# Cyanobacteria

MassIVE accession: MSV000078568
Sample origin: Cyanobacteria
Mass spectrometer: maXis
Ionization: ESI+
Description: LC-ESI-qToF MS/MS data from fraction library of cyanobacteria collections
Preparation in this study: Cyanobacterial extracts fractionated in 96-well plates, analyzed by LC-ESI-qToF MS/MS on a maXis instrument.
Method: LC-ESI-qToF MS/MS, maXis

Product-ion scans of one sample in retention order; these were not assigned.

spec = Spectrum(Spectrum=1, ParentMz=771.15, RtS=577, peak_list=[(106.04, 6), (108.08, 24), (158.96, 34), (198.95, 5), (226.95, 100), (227.95, 8), (231.07, 7), (294.94, 6), (325.27, 5), (360.23, 5), (362.93, 30), (363.94, 6), (417.01, 14), (430.91, 36), (432.92, 5), (441.78, 5), (473.08, 16), (474.07, 7), (498.90, 31), (499.91, 8), (532.88, 5), (566.89, 21), (567.88, 7), (634.87, 8), (637.03, 5), (702.86, 14), (769.34, 7), (770.87, 10)])

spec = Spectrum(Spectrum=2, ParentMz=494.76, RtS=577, peak_list=[(90.98, 3), (154.04, 2), (158.96, 9), (159.98, 4), (170.73, 3), (204.53, 2), (215.69, 3), (226.95, 32), (242.28, 3), (242.92, 2), (269.98, 2), (270.30, 2), (281.16, 3), (294.94, 3), (311.76, 2), (353.32, 2), (358.15, 4), (358.96, 2), (362.93, 7), (427.08, 3), (430.91, 6), (432.97, 2), (440.46, 2), (453.18, 3), (467.08, 2), (492.11, 2), (494.56, 100), (494.70, 2)])

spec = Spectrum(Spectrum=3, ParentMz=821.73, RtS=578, peak_list=[(81.17, 11), (156.08, 9), (158.09, 9), (158.96, 16), (161.11, 8), (162.13, 13), (163.13, 7), (201.96, 7), (226.95, 50), (298.92, 7), (337.91, 9), (398.20, 9), (430.92, 15), (460.27, 7), (488.33, 13), (488.42, 7), (566.89, 7), (626.78, 7), (677.88, 8), (685.44, 100), (685.54, 8), (686.44, 45), (687.45, 14), (687.53, 8), (689.57, 7), (758.65, 7), (769.48, 7), (821.60, 18)])

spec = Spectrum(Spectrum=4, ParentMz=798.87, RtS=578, peak_list=[(93.27, 9), (95.46, 9), (105.23, 10), (129.63, 8), (135.09, 8), (136.11, 100), (137.10, 22), (138.08, 9), (139.08, 8), (140.03, 9), (158.96, 14), (189.85, 8), (226.95, 67), (268.01, 8), (393.05, 9), (430.91, 24), (466.31, 22), (467.33, 8), (470.78, 11), (498.90, 21), (528.93, 9), (566.89, 10), (634.88, 13), (660.80, 10), (684.45, 8), (685.43, 17), (686.43, 9), (796.55, 14)])

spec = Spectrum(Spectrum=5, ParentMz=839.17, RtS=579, peak_list=[(158.96, 21), (173.08, 10), (175.12, 11), (226.95, 100), (227.96, 5), (228.95, 7), (294.93, 12), (362.93, 16), (430.91, 41), (432.92, 6), (437.17, 6), (498.90, 19), (515.88, 5), (566.89, 57), (567.90, 8), (568.89, 6), (634.88, 33), (635.88, 7), (685.44, 10), (686.43, 6), (702.86, 43), (703.87, 18), (704.87, 9), (770.85, 21), (771.56, 6), (798.33, 6), (835.28, 6), (837.57, 14)])

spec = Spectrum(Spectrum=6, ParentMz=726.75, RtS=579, peak_list=[(685.44, 100), (686.44, 46), (687.44, 11)])

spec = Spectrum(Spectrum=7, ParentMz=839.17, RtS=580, peak_list=[(158.96, 21), (173.07, 12), (175.12, 22), (179.12, 8), (226.95, 100), (294.94, 14), (362.93, 29), (383.93, 7), (430.91, 48), (431.92, 6), (498.90, 30), (566.89, 78), (567.90, 9), (568.89, 7), (585.45, 7), (634.88, 41), (635.88, 9), (702.86, 50), (703.87, 10), (704.88, 7), (770.86, 17), (771.87, 7), (772.86, 7), (798.32, 11), (800.32, 7), (837.50, 6), (837.57, 8), (838.85, 12)])

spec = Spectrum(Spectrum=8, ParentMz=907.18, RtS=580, peak_list=[(124.53, 6), (171.14, 5), (226.95, 100), (242.29, 6), (244.26, 5), (245.13, 8), (294.94, 17), (362.93, 15), (430.92, 12), (468.21, 6), (498.90, 10), (539.25, 5), (555.24, 7), (566.89, 11), (581.22, 6), (582.22, 5), (588.27, 6), (588.31, 6), (631.25, 7), (634.88, 24), (635.88, 5), (659.03, 6), (702.87, 21), (770.85, 20), (838.84, 6), (840.82, 5), (904.57, 6), (905.57, 6)])

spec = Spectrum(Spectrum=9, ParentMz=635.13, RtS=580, peak_list=[(74.65, 7), (81.48, 8), (90.97, 8), (158.96, 34), (163.00, 10), (188.98, 7), (224.97, 8), (226.95, 100), (229.09, 9), (230.93, 7), (283.26, 14), (362.93, 73), (363.93, 13), (430.91, 65), (431.92, 10), (439.18, 8), (498.90, 20), (546.32, 7), (558.56, 7), (566.89, 12), (577.29, 7), (586.65, 8), (598.40, 7), (631.92, 8), (633.42, 10), (633.49, 9), (634.89, 8), (635.40, 11)])

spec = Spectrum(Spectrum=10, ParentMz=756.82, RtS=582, peak_list=[(90.16, 6), (216.92, 7), (226.95, 17), (304.72, 6), (333.09, 5), (340.62, 5), (352.90, 5), (362.93, 6), (498.89, 8), (576.02, 5), (600.37, 5), (653.10, 6), (666.58, 5), (685.43, 24), (686.44, 16), (687.44, 10), (694.81, 5), (711.38, 32), (712.38, 100), (712.48, 5), (713.39, 57), (714.39, 16), (753.40, 13), (754.44, 9), (756.52, 21), (756.65, 6), (756.71, 5), (757.03, 17)])

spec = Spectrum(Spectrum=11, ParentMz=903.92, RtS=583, peak_list=[(146.43, 6), (158.96, 30), (191.03, 7), (226.95, 100), (294.94, 14), (299.47, 7), (362.92, 40), (430.92, 12), (498.90, 10), (503.25, 9), (504.25, 8), (521.25, 13), (538.26, 9), (565.24, 12), (566.89, 8), (567.89, 11), (581.27, 9), (587.26, 7), (607.26, 11), (625.27, 11), (626.27, 9), (631.24, 11), (634.87, 22), (635.87, 11), (770.85, 16), (903.56, 31), (903.70, 8), (903.80, 8)])

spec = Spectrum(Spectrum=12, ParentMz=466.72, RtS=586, peak_list=[(97.62, 2), (158.05, 2), (158.96, 7), (159.97, 2), (160.74, 3), (178.29, 2), (226.95, 13), (240.26, 3), (242.28, 2), (252.05, 2), (260.88, 2), (298.91, 2), (351.45, 2), (360.91, 2), (362.92, 4), (385.06, 2), (428.02, 2), (430.90, 5), (431.29, 2), (449.33, 2), (451.83, 2), (463.78, 3), (464.23, 2), (464.52, 4), (464.78, 2), (466.53, 100), (466.82, 5), (466.92, 2)])

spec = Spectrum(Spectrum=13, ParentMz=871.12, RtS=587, peak_list=[(158.96, 11), (160.38, 9), (214.77, 12), (225.96, 10), (226.95, 100), (227.96, 10), (361.06, 11), (362.92, 52), (430.91, 24), (453.28, 11), (489.07, 10), (498.91, 11), (501.98, 10), (524.64, 14), (566.88, 24), (604.76, 9), (634.87, 21), (641.83, 10), (696.78, 9), (702.85, 14), (719.85, 10), (740.87, 9), (770.84, 10), (830.30, 14), (832.27, 16), (838.83, 12), (868.53, 10), (869.54, 21)])

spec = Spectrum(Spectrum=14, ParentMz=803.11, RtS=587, peak_list=[(136.11, 7), (142.12, 8), (146.11, 50), (158.96, 8), (159.96, 8), (183.68, 7), (226.95, 100), (239.23, 7), (250.25, 9), (262.94, 8), (362.93, 27), (364.94, 10), (420.89, 9), (430.91, 43), (460.94, 8), (498.90, 17), (526.69, 10), (566.88, 14), (634.86, 13), (671.97, 8), (702.85, 13), (704.99, 8), (709.39, 15), (736.96, 8), (770.85, 8), (771.84, 8), (800.58, 19), (800.68, 15)])

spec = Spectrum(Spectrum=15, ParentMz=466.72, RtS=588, peak_list=[(76.19, 4), (124.75, 4), (157.11, 4), (158.99, 4), (214.29, 4), (226.99, 3), (242.33, 3), (243.33, 4), (261.05, 3), (270.36, 3), (298.04, 4), (310.75, 4), (340.19, 3), (362.98, 3), (427.25, 3), (430.98, 3), (463.37, 4), (466.39, 16), (466.61, 100), (466.90, 3)])

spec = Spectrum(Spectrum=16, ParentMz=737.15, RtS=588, peak_list=[(117.52, 12), (158.99, 14), (207.16, 9), (226.99, 100), (229.01, 9), (257.00, 12), (269.02, 12), (294.99, 9), (362.99, 16), (422.93, 12), (430.98, 38), (431.05, 10), (431.99, 9), (453.14, 11), (481.37, 12), (498.98, 18), (566.98, 15), (567.99, 12), (580.01, 12), (625.14, 9), (634.98, 12), (635.97, 9), (702.98, 10), (731.92, 10), (733.67, 9), (735.61, 15), (736.86, 9), (737.09, 11)])

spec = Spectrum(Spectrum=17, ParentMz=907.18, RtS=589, peak_list=[(158.99, 21), (174.96, 9), (226.99, 100), (294.99, 11), (362.99, 36), (430.98, 35), (431.99, 9), (498.98, 10), (503.32, 8), (504.33, 9), (537.33, 8), (538.35, 18), (539.35, 12), (565.34, 30), (566.33, 9), (566.98, 9), (582.37, 7), (607.35, 12), (625.36, 30), (627.37, 8), (631.35, 13), (634.98, 15), (702.98, 27), (770.98, 23), (773.01, 8), (903.72, 46), (904.72, 41), (907.01, 8)])

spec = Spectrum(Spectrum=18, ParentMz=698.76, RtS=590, peak_list=[(97.68, 6), (148.02, 6), (158.99, 14), (226.99, 100), (227.99, 6), (242.97, 5), (266.23, 6), (289.02, 5), (289.95, 5), (294.99, 8), (296.36, 6), (301.26, 6), (311.34, 7), (312.34, 6), (359.02, 7), (362.98, 25), (418.29, 5), (430.98, 78), (431.98, 6), (446.97, 6), (498.98, 23), (566.98, 36), (567.99, 8), (634.98, 8), (695.60, 7), (696.06, 10), (698.60, 11), (699.10, 16)])

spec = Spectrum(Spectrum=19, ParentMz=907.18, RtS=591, peak_list=[(158.97, 15), (226.95, 100), (228.97, 9), (294.94, 10), (362.93, 32), (430.91, 45), (493.25, 8), (498.90, 9), (503.25, 10), (519.24, 8), (521.25, 10), (538.26, 20), (539.25, 8), (547.23, 9), (565.24, 12), (566.24, 11), (566.89, 17), (581.29, 8), (608.25, 11), (625.27, 18), (626.27, 19), (634.88, 32), (702.87, 18), (703.87, 9), (770.85, 21), (903.56, 45), (904.56, 41), (905.58, 14)])

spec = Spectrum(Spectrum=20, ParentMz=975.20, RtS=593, peak_list=[(158.96, 11), (217.43, 6), (226.95, 100), (227.99, 7), (294.94, 18), (362.93, 53), (430.91, 31), (431.91, 9), (466.53, 9), (498.89, 10), (566.89, 16), (590.22, 6), (634.87, 23), (635.02, 6), (686.43, 9), (702.86, 42), (703.87, 14), (704.87, 7), (721.52, 7), (770.85, 19), (838.84, 38), (857.81, 6), (876.29, 6), (906.82, 9), (906.87, 15), (933.22, 6), (956.26, 6), (974.81, 11)])

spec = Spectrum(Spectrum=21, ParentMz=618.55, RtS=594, peak_list=[(98.20, 9), (131.05, 8), (226.95, 26), (249.16, 8), (265.14, 9), (289.10, 10), (299.02, 10), (315.05, 96), (317.05, 37), (318.05, 14), (322.14, 10), (333.07, 74), (334.07, 15), (335.06, 38), (336.06, 12), (515.62, 9), (521.22, 100), (522.22, 19), (523.23, 22), (524.22, 18), (524.26, 9), (562.24, 15), (564.25, 11), (577.28, 96), (578.29, 28), (579.28, 56), (618.40, 12), (618.43, 15)])

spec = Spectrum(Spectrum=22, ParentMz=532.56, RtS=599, peak_list=[(58.38, 7), (64.93, 9), (144.95, 7), (158.96, 48), (159.97, 7), (208.06, 9), (226.95, 100), (227.96, 14), (230.93, 8), (299.80, 9), (318.79, 7), (324.95, 10), (326.88, 7), (362.93, 39), (468.00, 7), (485.45, 8), (486.97, 7), (493.06, 7), (496.34, 14), (498.90, 13), (529.37, 7), (530.37, 7), (530.53, 25), (530.60, 8), (530.83, 9), (532.36, 19), (532.53, 9), (532.86, 8)])

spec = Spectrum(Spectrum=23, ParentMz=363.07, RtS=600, peak_list=[(158.96, 55), (226.95, 100), (228.95, 4), (361.23, 6), (361.37, 4)])

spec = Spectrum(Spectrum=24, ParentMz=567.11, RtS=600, peak_list=[(50.81, 7), (83.39, 7), (90.97, 16), (149.42, 6), (158.96, 54), (176.45, 6), (206.45, 6), (226.95, 100), (240.27, 6), (240.31, 8), (282.32, 6), (294.94, 29), (295.94, 5), (296.94, 5), (302.77, 5), (313.03, 6), (362.93, 60), (363.92, 9), (366.90, 6), (404.93, 5), (430.91, 56), (431.92, 5), (480.51, 5), (495.32, 5), (498.92, 8), (510.56, 7), (529.81, 8), (564.60, 8)])

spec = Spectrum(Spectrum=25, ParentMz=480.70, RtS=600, peak_list=[(158.96, 6), (226.95, 6), (228.22, 6), (229.24, 5), (256.26, 8), (274.87, 6), (290.61, 6), (354.90, 5), (438.46, 6), (447.09, 5), (456.28, 7), (458.37, 7), (473.28, 5), (480.51, 100)])

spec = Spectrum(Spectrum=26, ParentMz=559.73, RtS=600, peak_list=[(216.92, 7), (218.92, 9), (226.95, 9), (268.26, 7), (270.96, 7), (271.90, 7), (284.91, 7), (294.94, 7), (354.97, 9), (362.92, 11), (422.88, 8), (424.84, 7), (425.13, 8), (434.89, 6), (447.90, 8), (462.99, 8), (477.76, 6), (490.20, 7), (503.87, 6), (525.37, 8), (557.44, 11), (557.52, 9), (559.38, 15), (559.47, 6), (559.52, 100), (559.62, 7), (559.79, 7), (560.13, 6)])

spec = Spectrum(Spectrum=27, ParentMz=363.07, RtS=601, peak_list=[(158.96, 75), (159.96, 5), (226.95, 100), (227.95, 5), (360.23, 6), (361.20, 5), (361.23, 7), (363.22, 6)])

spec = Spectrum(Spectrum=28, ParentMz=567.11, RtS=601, peak_list=[(90.97, 7), (117.26, 9), (118.64, 8), (136.18, 8), (158.96, 69), (160.96, 9), (169.20, 8), (226.92, 11), (226.95, 100), (286.95, 7), (294.13, 6), (294.94, 37), (305.16, 8), (306.90, 7), (362.93, 83), (363.93, 7), (407.07, 7), (430.91, 59), (431.91, 10), (432.91, 9), (435.17, 7), (456.37, 6), (466.53, 13), (488.87, 7), (498.90, 12), (549.58, 7), (564.64, 8), (566.89, 11)])

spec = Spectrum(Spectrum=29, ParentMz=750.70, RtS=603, peak_list=[(226.95, 17), (294.94, 6), (362.93, 7), (430.91, 6), (545.44, 4), (685.43, 7), (686.43, 4), (709.38, 100), (710.38, 38), (711.38, 38), (712.38, 11), (746.85, 6), (750.50, 9)])

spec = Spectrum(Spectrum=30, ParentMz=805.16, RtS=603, peak_list=[(92.10, 9), (94.04, 12), (95.73, 9), (104.10, 7), (125.35, 7), (145.85, 8), (146.12, 38), (152.76, 12), (158.96, 42), (204.44, 11), (226.95, 100), (227.95, 8), (267.97, 8), (272.07, 8), (282.14, 8), (332.91, 8), (352.52, 10), (360.11, 8), (362.93, 21), (430.91, 22), (498.90, 32), (523.61, 8), (524.60, 8), (566.90, 22), (634.88, 25), (666.82, 9), (801.84, 8), (802.62, 14)])

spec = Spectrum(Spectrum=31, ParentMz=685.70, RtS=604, peak_list=[(102.70, 1), (107.97, 1), (158.96, 2), (200.95, 1), (206.14, 1), (216.92, 1), (226.95, 3), (243.94, 1), (266.20, 1), (362.93, 1), (363.95, 1), (412.64, 1), (430.91, 2), (489.39, 1), (498.90, 2), (543.04, 1), (547.09, 1), (548.81, 1), (552.52, 1), (566.89, 1), (619.09, 1), (619.33, 1), (651.84, 1), (677.53, 1), (683.43, 1), (685.44, 100), (685.63, 1), (685.77, 1)])

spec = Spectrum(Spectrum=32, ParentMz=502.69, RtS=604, peak_list=[(158.96, 10), (160.01, 5), (180.98, 6), (226.95, 18), (227.96, 10), (282.31, 5), (296.94, 5), (301.17, 5), (363.93, 13), (371.17, 11), (431.33, 6), (437.32, 5), (457.23, 5), (464.96, 6), (465.00, 5), (498.89, 5), (499.37, 6), (500.52, 5), (502.34, 4), (502.49, 100), (502.57, 4)])

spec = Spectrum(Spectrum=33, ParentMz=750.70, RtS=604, peak_list=[(135.05, 5), (226.95, 23), (275.08, 5), (294.93, 4), (315.05, 5), (352.84, 4), (353.09, 4), (362.92, 7), (380.35, 7), (472.28, 5), (495.57, 7), (533.17, 4), (566.90, 5), (609.73, 4), (631.43, 4), (655.34, 8), (671.07, 5), (685.43, 8), (686.43, 5), (696.36, 6), (696.57, 5), (699.09, 5), (709.15, 5), (709.38, 100), (710.38, 49), (711.38, 32), (712.39, 17), (750.51, 5)])

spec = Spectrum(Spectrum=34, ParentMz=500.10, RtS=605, peak_list=[(158.96, 17), (226.95, 100), (227.96, 4), (294.93, 9), (362.92, 11), (496.82, 4)])

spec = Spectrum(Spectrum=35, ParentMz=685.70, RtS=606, peak_list=[(148.11, 1), (172.53, 1), (200.95, 1), (226.95, 8), (268.96, 1), (297.28, 1), (342.96, 1), (357.16, 1), (362.93, 2), (422.88, 1), (430.92, 2), (493.55, 1), (499.05, 1), (522.59, 1), (537.18, 1), (537.30, 1), (568.49, 1), (615.86, 1), (617.51, 1), (620.94, 1), (666.83, 1), (675.28, 1), (683.43, 2), (683.64, 1), (685.44, 100), (685.53, 1), (685.63, 2), (685.69, 1)])

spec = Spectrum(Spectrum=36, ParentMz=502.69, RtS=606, peak_list=[(158.96, 3), (186.75, 4), (200.95, 4), (226.95, 21), (227.95, 4), (264.26, 3), (298.03, 4), (299.02, 3), (320.86, 3), (321.24, 3), (360.35, 3), (365.01, 4), (371.15, 3), (389.84, 3), (413.26, 3), (437.16, 4), (457.05, 3), (459.33, 3), (461.32, 3), (482.09, 3), (485.51, 4), (499.20, 3), (500.36, 5), (500.52, 7), (502.34, 2), (502.44, 3), (502.49, 100)])

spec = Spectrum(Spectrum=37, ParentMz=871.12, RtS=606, peak_list=[(51.88, 8), (158.96, 12), (226.95, 100), (277.18, 6), (285.14, 6), (321.17, 8), (348.90, 5), (354.90, 6), (362.92, 13), (367.13, 6), (399.19, 6), (422.89, 6), (430.91, 17), (469.29, 6), (491.87, 6), (498.90, 10), (558.84, 6), (559.52, 6), (566.89, 16), (594.27, 6), (597.88, 5), (613.40, 8), (702.86, 10), (783.73, 5), (830.29, 7), (867.57, 9), (869.27, 6), (871.02, 6)])

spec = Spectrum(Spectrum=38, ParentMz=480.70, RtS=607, peak_list=[(102.09, 1), (107.78, 1), (143.03, 1), (157.84, 1), (168.15, 1), (226.95, 2), (228.23, 4), (256.26, 3), (257.26, 2), (266.55, 1), (275.90, 1), (284.30, 4), (305.18, 1), (326.71, 1), (338.41, 1), (343.06, 1), (343.14, 1), (352.81, 1), (371.16, 1), (413.26, 2), (415.13, 2), (436.49, 1), (447.07, 1), (464.51, 1), (478.35, 1), (478.54, 2), (480.37, 2), (480.51, 100)])

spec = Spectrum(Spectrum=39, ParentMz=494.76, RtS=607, peak_list=[(46.07, 2), (47.96, 2), (49.19, 2), (67.95, 2), (155.42, 2), (158.96, 3), (189.14, 2), (220.43, 2), (226.85, 2), (226.95, 20), (233.05, 2), (243.28, 3), (254.28, 2), (270.32, 4), (279.19, 2), (294.94, 2), (310.31, 2), (357.83, 2), (362.92, 8), (395.86, 2), (430.91, 4), (455.31, 2), (458.16, 2), (474.83, 2), (491.42, 2), (492.56, 2), (493.12, 2), (494.56, 100)])

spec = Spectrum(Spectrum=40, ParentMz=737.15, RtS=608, peak_list=[(71.58, 11), (158.96, 23), (159.97, 10), (172.16, 9), (205.15, 8), (226.95, 100), (230.93, 8), (294.94, 33), (311.92, 8), (362.93, 21), (364.93, 10), (367.22, 8), (386.34, 8), (399.19, 10), (430.68, 8), (430.91, 45), (494.55, 9), (498.90, 9), (507.15, 8), (566.89, 15), (634.88, 14), (668.98, 8), (695.37, 8), (702.92, 8), (717.60, 10), (718.70, 8), (735.49, 20), (737.51, 9)])

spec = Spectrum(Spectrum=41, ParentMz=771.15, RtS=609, peak_list=[(90.97, 6), (158.96, 31), (170.00, 6), (185.81, 6), (213.07, 6), (226.95, 100), (227.95, 9), (228.96, 5), (264.13, 7), (268.30, 6), (291.90, 6), (293.17, 5), (294.94, 8), (299.12, 6), (362.92, 31), (362.97, 6), (430.91, 47), (498.90, 44), (499.90, 5), (566.89, 23), (568.89, 5), (634.88, 25), (702.40, 7), (702.87, 22), (707.49, 5), (767.02, 5), (770.84, 9), (771.52, 5)])

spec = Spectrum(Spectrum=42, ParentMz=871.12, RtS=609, peak_list=[(55.42, 10), (115.34, 10), (158.96, 16), (164.92, 9), (170.96, 9), (226.95, 100), (284.09, 10), (285.55, 9), (294.94, 12), (341.25, 9), (362.93, 44), (430.91, 59), (488.87, 9), (498.90, 14), (529.41, 10), (566.89, 26), (566.95, 10), (593.27, 17), (600.30, 9), (620.42, 11), (634.87, 23), (702.87, 21), (761.60, 10), (804.86, 9), (830.29, 14), (867.56, 18), (867.64, 14), (869.56, 10)])

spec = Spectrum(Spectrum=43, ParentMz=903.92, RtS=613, peak_list=[(158.96, 16), (226.95, 100), (230.30, 7), (294.94, 14), (311.29, 7), (331.45, 8), (360.08, 8), (362.92, 41), (430.91, 33), (498.90, 13), (503.25, 9), (538.25, 12), (556.87, 7), (565.24, 13), (566.89, 10), (567.89, 8), (581.28, 10), (606.25, 10), (624.26, 10), (631.24, 9), (634.87, 35), (635.88, 10), (702.86, 30), (770.85, 34), (838.87, 13), (843.68, 7), (887.57, 9), (903.56, 19)])

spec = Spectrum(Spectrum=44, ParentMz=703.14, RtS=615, peak_list=[(60.02, 5), (99.47, 5), (122.42, 4), (158.96, 28), (226.95, 97), (227.95, 9), (228.00, 6), (282.83, 4), (294.94, 4), (305.13, 5), (345.77, 5), (362.93, 34), (430.86, 5), (430.91, 100), (466.54, 5), (496.77, 5), (497.90, 5), (498.90, 17), (557.04, 5), (566.88, 36), (634.88, 11), (663.46, 5), (669.47, 8), (699.00, 5), (699.49, 5), (701.54, 6), (702.87, 9), (702.93, 5)])

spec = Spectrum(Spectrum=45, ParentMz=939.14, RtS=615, peak_list=[(158.61, 9), (158.96, 22), (226.95, 100), (226.99, 8), (263.24, 8), (362.93, 36), (382.70, 10), (405.26, 9), (430.92, 18), (498.90, 12), (546.48, 15), (560.27, 8), (566.89, 18), (594.81, 14), (628.77, 8), (634.87, 9), (634.90, 18), (635.90, 8), (659.23, 11), (664.86, 9), (702.87, 11), (770.84, 19), (799.79, 9), (799.84, 9), (804.84, 8), (811.13, 8), (873.15, 8), (918.54, 8)])

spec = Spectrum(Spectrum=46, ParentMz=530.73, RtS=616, peak_list=[(90.97, 13), (156.14, 7), (158.96, 11), (162.95, 6), (226.95, 22), (258.40, 7), (267.70, 6), (275.11, 6), (294.94, 9), (318.91, 6), (321.17, 6), (331.96, 7), (362.58, 6), (362.93, 11), (396.92, 6), (430.91, 6), (474.36, 6), (485.23, 9), (488.99, 6), (495.34, 7), (498.90, 6), (527.35, 7), (528.51, 16), (528.83, 9), (530.38, 10), (530.42, 6), (530.46, 6), (530.52, 100)])

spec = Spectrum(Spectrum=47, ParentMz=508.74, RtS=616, peak_list=[(210.62, 4), (230.93, 3), (254.29, 3), (256.26, 7), (281.10, 3), (282.29, 4), (282.32, 3), (285.30, 3), (288.19, 3), (322.16, 3), (329.15, 3), (355.37, 3), (371.17, 4), (372.16, 3), (378.89, 3), (394.41, 3), (421.22, 3), (422.62, 4), (439.15, 6), (441.15, 3), (464.54, 3), (466.54, 3), (467.91, 3), (470.33, 4), (484.48, 3), (499.83, 4), (505.28, 3), (508.54, 100)])

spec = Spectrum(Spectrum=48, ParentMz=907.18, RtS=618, peak_list=[(226.99, 100), (279.68, 4), (294.99, 5), (362.99, 35), (430.99, 31), (498.99, 25), (503.33, 8), (515.36, 5), (537.32, 6), (566.34, 6), (566.99, 20), (567.07, 4), (582.31, 4), (613.34, 6), (631.36, 9), (634.98, 38), (636.01, 6), (670.72, 6), (702.98, 44), (703.99, 15), (770.98, 23), (771.98, 9), (838.99, 7), (839.99, 6), (872.98, 5), (903.72, 18), (903.91, 5), (904.72, 21)])

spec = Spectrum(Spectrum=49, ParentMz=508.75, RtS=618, peak_list=[(91.73, 4), (92.82, 3), (110.13, 3), (120.99, 3), (175.99, 3), (185.91, 3), (226.99, 4), (256.31, 17), (257.31, 5), (271.02, 3), (275.18, 4), (284.34, 11), (285.35, 3), (286.96, 5), (299.02, 3), (317.23, 3), (335.20, 4), (370.25, 4), (371.24, 4), (380.34, 4), (385.92, 4), (399.12, 5), (422.51, 4), (445.57, 4), (469.06, 3), (472.29, 4), (482.21, 3), (508.63, 100)])

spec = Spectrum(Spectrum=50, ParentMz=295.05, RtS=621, peak_list=[(46.22, 9), (49.01, 12), (58.84, 10), (79.15, 9), (86.82, 12), (90.97, 8), (102.09, 9), (108.19, 9), (143.13, 10), (158.96, 100), (159.97, 5), (160.13, 9), (160.15, 11), (213.31, 8), (226.95, 66), (227.22, 15), (228.96, 10), (229.41, 7), (281.09, 10), (293.18, 11), (295.15, 8)])

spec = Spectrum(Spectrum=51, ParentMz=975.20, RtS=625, peak_list=[(123.70, 6), (158.96, 6), (226.95, 100), (239.08, 6), (294.94, 15), (296.96, 6), (333.16, 5), (362.92, 40), (430.91, 22), (466.53, 64), (467.53, 42), (498.90, 13), (566.89, 11), (567.89, 6), (634.88, 8), (676.15, 6), (702.86, 32), (704.87, 5), (752.24, 6), (770.84, 18), (838.84, 39), (839.34, 5), (872.84, 6), (906.83, 8), (907.82, 7), (931.55, 7), (971.46, 6), (973.49, 7)])
